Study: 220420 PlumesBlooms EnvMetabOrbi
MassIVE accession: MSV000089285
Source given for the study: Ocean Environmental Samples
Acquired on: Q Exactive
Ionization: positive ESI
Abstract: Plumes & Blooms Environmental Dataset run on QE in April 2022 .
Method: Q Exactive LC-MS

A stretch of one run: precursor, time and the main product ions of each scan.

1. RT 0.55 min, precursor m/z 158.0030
106.9921 (100), 125.0027 (95), 97.0077 (44), 78.9973 (21), 98.0966 (5), 158.0031 (3), 130.0081 (3), 148.0182 (2), 102.0913 (2), 141.1387 (2), 130.0170 (1), 120.0238 (1)

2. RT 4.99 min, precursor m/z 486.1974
451.1566 (100), 486.2022 (83), 433.1409 (79), 405.1527 (72), 327.1229 (56), 391.1379 (54), 373.1278 (54), 359.1493 (53), 419.1320 (49), 387.1420 (42), 355.1174 (39), 469.1685 (39), 401.1172 (39), 109.0651 (39), 345.1331 (38), 433.1928 (37), 313.1439 (36), 373.1681 (36), 331.1177 (36), 299.1281 (35), 415.1844 (34), 355.1529 (34)

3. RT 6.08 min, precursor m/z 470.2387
435.1569 (100), 417.1986 (65), 81.0337 (64), 375.1433 (63), 184.0736 (62), 357.1329 (55), 389.1577 (53), 403.1325 (52), 421.1442 (48), 329.1382 (47), 357.1706 (47), 407.1684 (46), 417.1516 (44), 343.1541 (44), 435.2087 (41), 453.1693 (39), 371.1880 (38), 315.1231 (38), 141.0544 (36), 311.1277 (36), 385.1700 (35), 371.1457 (35)

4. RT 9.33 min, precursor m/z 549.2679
549.2733 (100), 109.0648 (28), 135.0804 (21), 95.0494 (18), 107.0857 (17), 145.1012 (16), 297.0943 (16), 97.0651 (16), 93.0699 (16), 105.0698 (15), 109.1014 (15), 121.1012 (14), 165.0915 (14), 147.0808 (14), 85.0649 (13), 95.0857 (13), 119.0857 (13), 133.1021 (13), 159.1167 (12), 159.0809 (12), 137.0963 (12), 173.0967 (12)

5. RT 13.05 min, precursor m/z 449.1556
426.1399 (100), 403.1250 (98), 421.1353 (53), 383.0992 (45), 369.2968 (32), 385.1143 (24), 381.0814 (18), 408.1305 (18), 90.9769 (17), 444.1480 (17), 91.8897 (10), 411.2083 (8), 356.4380 (7), 197.2366 (6), 77.9683 (6)
